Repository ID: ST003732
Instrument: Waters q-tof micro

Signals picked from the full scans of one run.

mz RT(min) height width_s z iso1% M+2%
930.794 7.70 2.0e3 1 - - -
817.659 7.70 1.6e3 3 1 62 -
495.442 7.70 1.4e3 2 - - -
815.654 7.71 6.4e3 3 - - -
893.723 7.71 2.4e3 2 - - -
578.518 7.71 1.6e3 3 - - -
824.755 7.71 1.5e3 4 - - -
575.504 7.71 9.3e3 8 - - -
603.534 7.71 6.8e3 5 1 44 -
601.519 7.71 4.0e3 3 1 39 -
809.733 7.71 3.2e3 3 - - -
858.756 7.71 3.1e3 5 - - -
549.487 7.71 2.0e3 4 1 41 -
773.662 7.71 1.1e4 2 1 53 -
1000.832 7.71 9.7e3 3 1 69 -
789.636 7.71 3.6e3 2 1 45 -
887.781 7.72 9.4e3 6 1 57 -
1005.790 7.72 2.3e3 3 1 64 -
850.772 7.72 1.6e3 6 - - -
867.684 7.72 8.3e3 7 1 61 29
901.776 7.72 4.0e3 1 - - -
936.801 7.72 3.8e3 7 - - -
810.738 7.72 1.9e3 3 1 44 -
1161.020 7.72 1.7e3 2 - - -
996.836 7.72 7.6e3 3 1 70 33
901.810 7.73 3.9e3 1 - - -
977.818 7.73 2.6e3 1 - - -
876.794 7.73 2.0e3 2 - - -
863.768 7.73 2.0e3 5 - - -
669.557 7.73 1.8e3 1 - - -
664.609 7.73 1.4e3 3 1 62 -
970.819 7.73 1.1e4 3 1 63 -
910.787 7.73 7.1e3 5 1 70 -
980.771 7.73 4.2e3 3 - - -
889.782 7.73 2.2e3 4 - - -
1084.867 7.73 1.8e3 2 1 68 -
841.668 7.73 7.3e3 6 1 51 19
979.775 7.73 5.9e3 5 1 63 -
915.744 7.73 2.2e3 6 - - -
1015.844 7.73 2.2e3 4 1 67 -
1003.847 7.73 1.4e3 6 - - -
996.747 7.74 2.1e3 2 - - -
965.821 7.74 2.1e3 2 - - -
383.362 7.74 1.8e3 2 - - -
879.741 7.74 3.6e3 2 - - -
1026.844 7.74 2.6e3 5 1 80 -
1060.861 7.74 2.2e3 2 1 72 -
902.803 7.74 2.1e3 3 - - -
965.807 7.74 2.1e3 1 - - -
990.831 7.75 5.1e3 4 1 42 29
956.817 7.75 2.4e3 1 - - -
912.791 7.75 2.3e3 4 - - -
383.367 7.75 1.9e3 2 - - -
815.648 7.75 2.9e3 1 - - -
916.744 7.75 1.5e3 3 - - -
884.771 7.75 6.0e3 4 1 69 -
1027.849 7.75 2.0e3 5 - - -
889.715 7.75 1.7e3 3 1 82 -
893.700 7.76 1.0e4 9 1 60 24
969.730 7.76 8.1e3 3 1 71 -
914.800 7.76 7.6e3 9 1 27 13
989.829 7.76 6.1e3 3 - - -
977.834 7.76 3.7e3 5 - - -
998.828 7.76 1.5e3 3 - - -
963.814 7.76 1.0e4 2 1 72 -
971.750 7.76 3.1e3 3 - - -
876.789 7.76 1.9e3 4 - - -
549.489 7.76 1.5e3 4 - - -
968.839 7.76 3.0e3 3 1 59 -
995.743 7.76 2.8e3 9 - - -
869.699 7.78 1.7e3 2 - - -
901.728 7.78 8.9e3 3 1 63 -
937.802 7.78 6.4e3 7 1 58 -
942.826 7.78 6.3e3 3 1 54 41
917.701 7.78 5.5e3 2 1 60 -
813.689 7.79 2.1e3 3 - - -
752.718 7.79 2.2e3 2 - - -
906.757 7.79 1.6e3 3 - - -
889.787 7.79 1.6e3 3 - - -
721.590 7.79 1.1e4 2 1 52 13
371.361 7.79 4.9e3 3 1 16 -
928.831 7.79 2.3e3 2 - - -
757.669 7.79 2.2e3 2 - - -
737.565 7.80 5.3e3 2 1 48 19
783.720 7.80 3.0e3 3 - - -
787.681 7.80 2.5e3 3 1 47 -
147.118 7.80 1.4e3 3 - - -
453.429 7.80 3.2e3 2 1 27 -
790.560 7.80 2.1e3 16 - - -
954.848 7.81 1.7e3 2 - - -
690.619 7.81 1.3e4 3 1 50 13
695.575 7.81 1.1e4 2 1 57 12
885.767 7.81 1.6e3 2 - - -
711.547 7.81 3.9e3 3 1 56 24
731.650 7.81 2.0e3 2 - - -
1036.867 7.82 1.1e4 5 1 66 26
862.774 7.82 5.2e3 13 1 39 -
866.731 7.82 2.8e3 6 - - -
941.817 7.82 2.5e3 4 - - -
967.815 7.82 1.9e3 3 - - -
928.734 7.82 1.4e3 3 - - -
839.710 7.83 5.7e3 6 1 50 -
855.687 7.83 3.7e3 6 1 56 -
980.770 7.83 2.0e3 4 - - -
1005.781 7.83 1.9e3 2 - - -
853.716 7.83 1.5e3 2 - - -
813.693 7.83 5.0e3 4 - - -
888.796 7.83 4.6e3 2 1 36 -
916.807 7.83 3.0e3 3 - - -
928.834 7.83 2.9e3 1 - - -
982.799 7.83 2.1e3 2 - - -
917.799 7.83 1.7e3 2 - - -
708.508 7.83 1.5e3 8 - - -
855.679 7.84 2.9e3 2 1 72 -
912.808 7.84 1.4e3 1 - - -
880.738 7.84 1.4e3 7 - - -
1062.879 7.84 3.7e3 3 1 73 19
1060.864 7.84 4.9e3 2 1 57 -
962.817 7.84 3.2e3 12 - - -
829.667 7.84 3.1e3 2 1 49 -
814.698 7.84 2.6e3 3 - - -
938.816 7.84 1.6e3 2 - - -
1021.749 7.84 1.6e3 3 - - -
971.745 7.85 1.2e4 6 1 68 31
850.761 7.85 2.0e3 3 - - -
915.806 7.85 1.9e3 4 - - -
787.671 7.85 1.7e3 3 - - -
1033.864 7.85 1.6e3 1 1 38 -
861.772 7.85 9.5e3 8 - - -
991.844 7.85 8.0e3 6 1 71 -
782.724 7.85 7.2e3 2 1 56 15
932.757 7.85 1.8e3 2 - - -
803.649 7.85 1.8e3 3 - - -
747.620 7.85 1.6e3 2 - - -
868.688 7.86 2.7e3 4 - - -
880.775 7.86 2.4e3 4 1 75 -
963.827 7.86 2.1e3 4 - - -
957.804 7.86 1.7e3 2 1 75 -
722.512 7.86 1.6e3 5 - - -
763.582 7.86 1.5e3 2 - - -
957.779 7.86 4.3e3 5 - - -
881.699 7.86 3.0e3 5 1 71 -
917.754 7.86 1.5e3 2 - - -
1005.851 7.86 1.4e3 2 - - -
1006.815 7.86 6.9e3 3 1 65 -
742.649 7.86 6.8e3 3 1 64 15
865.726 7.86 4.5e3 7 - - -
1032.829 7.86 3.9e3 4 1 69 -
937.793 7.86 1.5e3 1 - - -
957.766 7.87 2.9e3 4 - - -
980.852 7.87 2.4e3 6 - - -
953.830 7.87 1.1e4 5 1 36 -
993.839 7.87 2.2e3 2 - - -
1018.861 7.87 2.2e3 3 - - -
988.834 7.87 2.0e3 7 - - -
908.732 7.87 1.5e3 2 - - -
983.806 7.87 1.5e3 3 - - -
999.777 7.87 1.5e3 2 - - -
997.762 7.87 4.6e3 7 - - -
948.811 7.87 2.0e3 2 1 56 -
810.740 7.88 1.6e3 2 - - -
994.839 7.88 1.4e3 3 - - -
993.851 7.89 2.2e3 5 - - -
954.841 7.89 3.9e3 2 - - -
937.805 7.89 2.5e3 3 - - -
968.834 7.89 1.9e3 3 - - -
1005.866 7.89 1.5e3 3 - - -
981.863 7.89 1.4e3 3 - - -
907.792 7.89 1.5e3 5 - - -
716.634 7.90 7.3e3 2 - - -
891.740 7.90 3.2e3 7 - - -
917.752 7.90 2.5e3 6 - - -
962.830 7.90 2.2e3 2 - - -
832.774 7.90 1.9e3 3 1 59 -
807.759 7.90 1.8e3 3 - - -
886.786 7.90 1.1e4 8 - - -
942.823 7.90 1.8e3 2 - - -
880.759 7.91 5.3e3 1 - - -
721.590 7.91 2.9e3 3 1 59 -
737.561 7.91 2.8e3 2 - - -
913.801 7.91 1.1e4 11 1 60 -
717.636 7.91 4.6e3 2 1 29 -
907.715 7.91 2.6e3 7 1 47 -
980.825 7.91 1.8e3 2 - - -
604.534 7.91 1.5e3 5 - - -
877.728 7.91 1.2e4 2 1 65 -
780.744 7.91 2.7e3 2 1 48 -
892.747 7.91 2.0e3 6 - - -
806.759 7.92 3.2e3 3 - - -
1023.775 7.92 2.9e3 5 - - -
936.810 7.92 2.5e3 1 - - -
1077.932 7.92 1.5e3 3 1 89 -
738.570 7.92 1.4e3 3 - - -
958.820 7.92 1.2e4 3 1 63 -
933.732 7.92 2.0e3 6 - - -
1043.874 7.92 1.8e3 4 1 76 31
858.790 7.92 1.7e3 5 1 68 -
708.507 7.92 1.4e3 4 1 39 -
910.775 7.92 1.4e3 2 - - -
1002.849 7.92 1.1e4 4 1 93 46
